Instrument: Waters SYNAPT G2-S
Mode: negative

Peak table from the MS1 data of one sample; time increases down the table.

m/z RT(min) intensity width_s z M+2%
521.323 7.46 1.8e3 3 - -
353.113 7.46 1.6e3 5 - -
469.280 7.46 1.5e3 6 - -
494.312 7.46 1.5e3 6 - -
331.192 7.46 8.9e2 4 - -
417.189 7.46 8.9e2 4 - -
78.959 7.46 8.7e2 5 - -
443.083 7.46 7.4e2 4 - -
349.202 7.46 7.1e2 6 - -
488.241 7.46 6.2e2 11 - -
676.343 7.46 4.5e2 4 - -
501.321 7.47 3.9e3 4 - -
242.177 7.47 2.8e3 4 - -
569.310 7.47 1.4e3 6 - -
395.247 7.47 5.6e2 5 - -
446.150 7.47 4.8e2 5 - -
729.345 7.49 2.1e3 5 - -
397.260 7.49 1.9e3 4 - -
335.101 7.49 1.9e3 6 - -
823.425 7.49 1.8e3 8 1 -
525.253 7.49 1.2e3 6 1 -
495.223 7.49 1.2e3 5 - -
485.326 7.49 1.1e3 5 - -
551.250 7.49 8.4e2 6 - -
312.124 7.49 4.7e2 11 - -
867.451 7.51 1.8e3 8 1 20
621.325 7.51 1.4e3 4 1 -
545.315 7.51 1.4e3 5 1 -
624.318 7.51 1.4e3 7 - -
277.109 7.51 9.6e2 4 - -
146.961 7.51 5.0e2 12 - -
553.338 7.54 4.3e3 5 - -
464.182 7.54 2.8e3 5 - -
485.290 7.54 2.6e3 5 1 -
752.197 7.54 2.3e3 10 1 20
820.182 7.54 1.4e3 11 1 -
459.166 7.54 1.3e3 6 - -
333.128 7.54 1.2e3 5 - -
393.228 7.54 1.2e3 7 1 -
517.317 7.54 9.8e2 6 - -
632.193 7.54 6.3e2 13 - -
888.171 7.54 6.2e2 9 - -
684.210 7.55 3.8e3 10 1 17
546.250 7.55 1.2e3 5 1 -
503.301 7.55 1.0e3 6 1 -
391.212 7.55 8.3e2 6 - -
346.196 7.55 7.7e2 8 - -
678.191 7.55 5.3e2 10 - -
293.086 7.57 1.8e3 8 1 -
911.477 7.57 1.7e3 8 1 -
325.058 7.57 1.5e3 4 - -
675.341 7.57 7.5e2 10 - -
391.179 7.57 4.8e2 13 - -
530.184 7.57 4.5e2 8 - -
636.318 7.59 1.4e3 4 1 -
499.305 7.59 1.3e3 3 - -
516.308 7.59 4.5e2 5 - -
267.115 7.60 1.9e3 6 - -
955.503 7.60 1.4e3 7 - -
351.216 7.60 1.1e3 11 - -
465.209 7.60 1.1e3 4 - -
494.294 7.60 8.4e2 4 - -
555.294 7.62 2.5e3 5 1 26
561.316 7.62 1.5e3 3 - -
489.321 7.62 1.5e3 6 1 -
557.195 7.62 1.3e3 4 - -
515.122 7.64 1.1e3 4 - -
502.282 7.64 6.5e2 8 - -
448.306 7.66 4.6e3 3 1 -
515.302 7.66 3.6e3 3 - -
403.248 7.66 2.6e3 6 1 -
524.303 7.66 2.1e3 6 - -
974.525 7.66 1.9e3 7 - -
493.224 7.66 1.5e3 5 - -
325.157 7.66 1.4e3 7 - -
519.292 7.66 1.2e3 7 - -
999.527 7.66 1.1e3 7 1 -
490.245 7.66 1.0e3 5 - -
1046.490 7.66 8.1e2 7 - -
481.314 7.66 6.8e2 8 - -
859.522 7.66 6.5e2 17 - -
465.238 7.67 4.3e3 6 1 -
679.228 7.67 2.7e3 5 1 -
537.237 7.67 2.5e3 5 1 -
503.267 7.67 2.5e3 5 1 -
621.326 7.67 1.8e3 4 - -
600.276 7.67 1.4e3 5 - -
605.225 7.67 1.4e3 8 1 -
549.248 7.67 1.4e3 7 - -
491.240 7.67 1.1e3 8 - -
357.143 7.67 7.3e2 6 - -
673.210 7.67 6.6e2 9 - -
741.198 7.67 6.5e2 8 - -
511.273 7.67 6.2e2 9 - -
533.229 7.67 5.6e2 7 - -
553.208 7.67 5.4e2 7 - -
633.408 7.67 5.1e2 7 - -
429.262 7.67 5.0e2 8 - -
527.267 7.69 4.8e3 6 1 22
715.330 7.69 3.5e3 5 1 -
471.311 7.69 2.6e3 5 1 -
503.338 7.69 1.7e3 5 - -
975.579 7.69 1.2e3 6 - -
757.410 7.69 1.1e3 4 - -
480.277 7.69 9.9e2 7 - -
1043.555 7.69 9.5e2 7 1 -
337.127 7.72 4.1e3 4 - -
681.288 7.72 2.0e3 5 - -
72.993 7.72 1.4e3 4 - -
513.288 7.72 1.4e3 8 - -
385.174 7.72 4.6e2 14 - -
1131.599 7.72 4.6e2 7 - -
781.485 7.74 3.8e3 3 - -
405.264 7.74 3.4e3 9 - -
401.194 7.74 2.5e3 3 - -
189.128 7.74 2.2e3 5 - -
661.359 7.74 2.2e3 6 1 -
355.188 7.74 2.2e3 5 - -
233.118 7.74 1.4e3 7 - -
929.506 7.74 1.2e3 5 - -
747.217 7.74 8.4e2 9 1 -
635.283 7.74 7.7e2 3 - -
623.344 7.74 6.8e2 8 - -
463.230 7.74 5.1e2 6 - -
1087.578 7.74 4.5e2 8 1 -
369.228 7.75 4.6e3 5 1 -
229.145 7.75 3.4e3 4 - -
645.325 7.75 3.4e3 6 1 -
251.127 7.75 1.8e3 6 - -
437.215 7.75 1.6e3 4 - -
983.627 7.75 1.3e3 5 1 -
713.311 7.75 7.8e2 4 - -
835.529 7.75 7.8e2 16 - -
427.210 7.75 6.5e2 6 - -
211.134 7.75 5.6e2 3 - -
503.293 7.75 4.6e2 12 - -
465.321 7.77 1.5e3 6 - -
351.183 7.77 1.1e3 13 - -
399.185 7.77 7.7e2 10 - -
507.222 7.77 6.3e2 5 - -
317.212 7.79 4.4e3 4 - -
283.110 7.79 3.6e3 5 - -
421.220 7.79 2.9e3 5 - -
112.986 7.79 2.2e3 10 - -
568.265 7.79 1.9e3 29 - -
647.379 7.79 1.7e3 5 - -
235.134 7.79 1.1e3 6 - -
316.947 7.79 1.0e3 10 - -
661.319 7.79 6.6e2 13 - -
489.208 7.79 6.3e2 4 - -
529.283 7.80 2.7e3 6 1 -
393.264 7.80 1.6e3 6 - -
830.588 7.80 1.5e3 11 - -
802.558 7.80 1.4e3 18 - -
489.321 7.80 9.5e2 4 - -
261.113 7.80 8.7e2 4 - -
662.326 7.80 4.7e2 9 - -
509.251 7.80 4.5e2 14 - -
478.315 7.82 3.6e3 3 - -
485.290 7.82 2.7e3 4 1 -
511.158 7.82 2.6e3 6 - -
337.126 7.82 2.1e3 3 - -
454.226 7.82 1.2e3 10 - -
551.265 7.82 1.1e3 6 - -
553.277 7.82 1.1e3 6 1 -
402.232 7.82 9.9e2 6 1 -
455.231 7.82 6.5e2 10 - -
263.132 7.82 6.4e2 8 - -
476.207 7.82 6.4e2 8 - -
541.240 7.84 4.3e3 3 - -
537.238 7.84 2.3e3 8 - -
699.408 7.84 2.3e3 3 - -
971.506 7.84 1.7e3 5 - -
72.993 7.84 1.2e3 3 - -
386.128 7.84 1.2e3 4 - -
399.175 7.84 7.7e2 6 - -
655.405 7.84 7.1e2 8 - -
309.082 7.84 4.8e2 11 - -
271.206 7.86 4.6e3 4 - -
783.499 7.86 3.0e3 4 - -
513.288 7.86 2.9e3 5 - -
503.267 7.86 2.6e3 6 - -
189.129 7.86 2.6e3 4 - -
335.222 7.86 2.5e3 7 1 -
233.118 7.86 2.3e3 4 - -
333.206 7.86 1.7e3 5 - -
811.533 7.86 1.7e3 5 - -
393.228 7.86 1.4e3 12 1 -
389.269 7.86 1.0e3 6 - -
463.306 7.86 9.3e2 5 - -
492.278 7.87 3.1e3 6 1 -
487.306 7.87 1.2e3 5 - -
491.242 7.87 1.0e3 5 - -
490.262 7.87 9.8e2 5 - -
299.141 7.87 7.5e2 6 - -
517.276 7.87 6.2e2 4 - -
395.246 7.87 5.8e2 8 - -
244.137 7.87 5.6e2 5 - -
375.184 7.87 4.7e2 11 - -
611.242 7.90 4.1e3 7 - -
679.228 7.90 2.2e3 7 1 -
312.125 7.90 2.0e3 8 - -
403.249 7.90 1.7e3 4 - -
571.268 7.92 2.9e3 5 1 -
539.299 7.92 2.6e3 6 1 -
482.293 7.92 1.8e3 4 - -
591.318 7.92 7.4e2 8 - -
347.143 7.92 5.8e2 5 - -
567.292 7.92 5.4e2 13 - -
553.308 7.92 4.7e2 11 - -
443.170 7.94 3.0e3 4 - -
647.341 7.94 3.0e3 7 1 -
957.505 7.94 1.8e3 3 1 -
349.201 7.94 1.8e3 4 - -
130.966 7.94 1.1e3 16 - -
242.944 7.94 7.6e2 6 - -
715.329 7.94 6.2e2 3 - -
391.211 7.94 6.1e2 7 - -
588.330 7.94 5.6e2 20 - -
384.935 7.94 4.7e2 7 - -
538.320 7.95 2.4e3 5 1 -
174.956 7.95 2.1e3 18 - -
316.947 7.95 9.7e2 15 - -
395.207 7.95 5.5e2 11 - -
704.240 7.95 4.5e2 20 - -
511.255 7.97 7.5e2 6 - -
355.050 7.97 6.9e2 6 - -
832.508 7.97 4.8e2 20 - -
811.534 7.99 3.0e3 3 1 -
378.231 7.99 2.0e3 4 - -
149.061 7.99 1.9e3 4 - -
400.215 7.99 1.2e3 4 - -
445.185 7.99 9.2e2 5 - -
327.218 7.99 9.1e2 16 - -
861.549 7.99 6.7e2 32 - -
677.213 8.00 2.6e3 4 - -
902.507 8.00 2.1e3 3 - -
463.223 8.00 2.0e3 4 - -
535.222 8.00 1.7e3 3 - -
623.341 8.00 1.6e3 5 1 -
485.289 8.00 1.5e3 6 - -
465.220 8.00 9.2e2 4 - -
183.139 8.00 7.2e2 4 - -
361.167 8.00 6.2e2 9 - -
285.118 8.00 6.1e2 4 - -
617.330 8.00 5.6e2 6 - -
887.574 8.00 5.0e2 7 - -
267.114 8.02 4.7e3 4 - -
540.335 8.02 2.4e3 4 1 -
337.118 8.02 2.2e3 12 - -
499.305 8.02 2.1e3 6 - -
498.261 8.02 1.2e3 43 - -
599.311 8.02 9.6e2 5 - -
809.466 8.02 6.4e2 7 - -
492.278 8.04 4.4e3 5 1 -
494.293 8.04 1.3e3 6 - -
757.270 8.04 1.3e3 4 - -
418.176 8.04 1.0e3 5 - -
1011.501 8.04 8.5e2 4 - -
473.326 8.06 4.8e3 4 1 -
353.233 8.06 4.4e3 6 - -
241.145 8.06 1.6e3 5 - -
541.312 8.06 1.5e3 7 - -
421.220 8.06 1.3e3 6 1 -
747.563 8.06 8.4e2 15 1 -
315.624 8.06 7.3e2 6 - -
355.248 8.06 6.3e2 10 - -
647.377 8.06 6.1e2 5 - -
531.292 8.08 1.6e3 8 - -
651.277 8.08 1.0e3 6 - -
592.263 8.08 1.0e3 22 - -
555.293 8.08 8.9e2 7 - -
713.311 8.08 8.5e2 13 - -
738.505 8.08 7.8e2 20 - -
441.225 8.08 7.4e2 8 - -
291.163 8.08 6.5e2 17 - -
636.251 8.08 5.9e2 20 - -
800.543 8.08 5.4e2 20 - -
569.307 8.10 2.5e3 7 1 -
487.306 8.10 2.4e3 6 1 -
563.381 8.10 9.4e2 7 - -
569.267 8.10 7.2e2 9 1 -
180.973 8.10 6.5e2 18 - -
637.289 8.10 6.1e2 9 - -
862.553 8.10 6.1e2 10 - -
687.544 8.10 5.5e2 13 - -
983.624 8.10 4.7e2 8 - -
333.206 8.12 4.1e3 4 - -
802.558 8.12 3.7e3 22 - -
419.204 8.12 1.4e3 7 - -
863.465 8.12 1.2e3 4 - -
804.565 8.12 9.8e2 14 1 -
509.256 8.12 9.6e2 5 - -
828.568 8.12 8.6e2 11 - -
564.329 8.12 5.8e2 19 - -
831.592 8.14 2.2e3 18 - -
333.081 8.14 2.1e3 5 - -
381.263 8.14 1.6e3 4 - -
192.082 8.14 1.3e3 25 - -
951.518 8.14 1.1e3 8 1 -
149.061 8.15 3.1e3 3 - -
243.160 8.15 1.5e3 3 - -
854.588 8.15 8.6e2 20 - -
351.183 8.15 7.8e2 11 - -
263.131 8.15 7.3e2 7 - -
527.258 8.15 6.3e2 7 - -
808.503 8.15 4.8e2 19 - -
377.232 8.17 3.3e3 5 - -
251.132 8.17 3.0e3 7 - -
677.212 8.17 3.0e3 4 - -
970.495 8.17 1.9e3 3 - -
501.251 8.17 1.8e3 4 - -
517.278 8.17 1.7e3 5 1 -
329.152 8.17 1.3e3 5 - -
928.529 8.17 1.3e3 4 1 -
603.209 8.17 1.1e3 4 - -
745.199 8.17 1.0e3 5 - -
697.387 8.17 8.9e2 9 - -
316.631 8.17 8.0e2 20 2 -
445.220 8.17 7.8e2 6 - -
469.295 8.17 7.6e2 3 - -
403.249 8.17 7.5e2 6 - -
671.195 8.17 5.9e2 6 - -
307.192 8.17 4.7e2 9 - -
665.304 8.17 4.6e2 25 - -
535.221 8.19 2.0e3 3 1 -
796.453 8.19 1.6e3 3 - -
377.200 8.19 8.8e2 5 - -
313.157 8.19 5.5e2 7 - -
480.307 8.19 5.0e2 18 - -
637.272 8.19 4.5e2 20 - -
904.520 8.19 4.4e2 6 - -
395.310 8.20 3.7e3 4 - -
515.288 8.20 1.3e3 24 - -
855.592 8.20 5.0e2 11 - -
830.589 8.22 4.7e3 21 - -
699.334 8.22 3.0e3 3 - -
277.142 8.22 2.3e3 5 - -
163.033 8.22 1.4e3 8 - -
679.228 8.22 1.4e3 9 - -
539.295 8.22 1.2e3 7 - -
485.288 8.22 1.2e3 7 - -
329.233 8.22 9.0e2 5 - -
463.289 8.22 8.6e2 8 - -
263.086 8.22 7.5e2 6 - -
540.301 8.22 7.0e2 9 - -
545.265 8.22 6.3e2 5 - -
851.561 8.22 6.2e2 15 - -
878.591 8.22 6.0e2 3 - -
351.074 8.22 5.4e2 8 - -
397.259 8.24 6.6e2 12 - -
479.240 8.24 5.7e2 9 - -
659.342 8.27 1.6e3 5 1 -
814.551 8.27 8.9e2 6 - -
379.248 8.27 8.2e2 9 - -
471.261 8.27 7.9e2 9 - -
496.274 8.27 6.0e2 21 - -
506.294 8.27 5.5e2 6 - -
447.236 8.27 5.1e2 9 - -
492.258 8.28 3.9e3 7 1 -
1164.839 8.28 3.0e3 6 1 36
844.583 8.28 2.9e3 5 - -
408.141 8.28 1.2e3 6 - -
499.304 8.28 9.0e2 10 - -
1190.850 8.28 7.7e2 10 - -
954.544 8.28 6.6e2 9 1 -
382.208 8.28 6.3e2 4 - -
1192.869 8.30 3.3e3 6 1 -
311.186 8.30 3.2e3 4 - -
389.269 8.30 2.9e3 6 - -
930.543 8.30 2.3e3 6 1 -
547.197 8.30 1.7e3 7 - -
402.232 8.30 1.4e3 6 - -
351.184 8.30 7.1e2 5 - -
363.291 8.30 6.2e2 6 - -
786.535 8.30 5.9e2 8 - -
617.293 8.32 4.0e3 4 1 -
973.521 8.32 2.9e3 6 1 -
547.279 8.32 1.5e3 7 - -
537.237 8.32 1.1e3 9 - -
519.293 8.32 7.8e2 7 - -
429.261 8.32 6.6e2 7 - -
516.280 8.32 4.8e2 15 - -
611.242 8.34 3.1e3 3 1 -
501.321 8.34 2.1e3 6 - -
656.364 8.34 2.0e3 5 1 -
577.268 8.34 1.3e3 4 - -
600.225 8.34 7.3e2 20 1 -
807.495 8.34 5.2e2 24 - -
465.322 8.35 3.0e3 5 1 -
453.269 8.37 4.3e3 4 1 -
599.272 8.37 3.2e3 4 1 -
379.215 8.37 2.4e3 13 1 -
507.324 8.37 1.3e3 4 - -
893.567 8.37 8.4e2 10 1 -
498.285 8.37 6.8e2 12 - -
288.619 8.39 4.1e3 13 2 -
394.302 8.39 3.8e3 4 - -
805.562 8.39 3.0e3 6 - -
527.259 8.39 2.9e3 4 - -
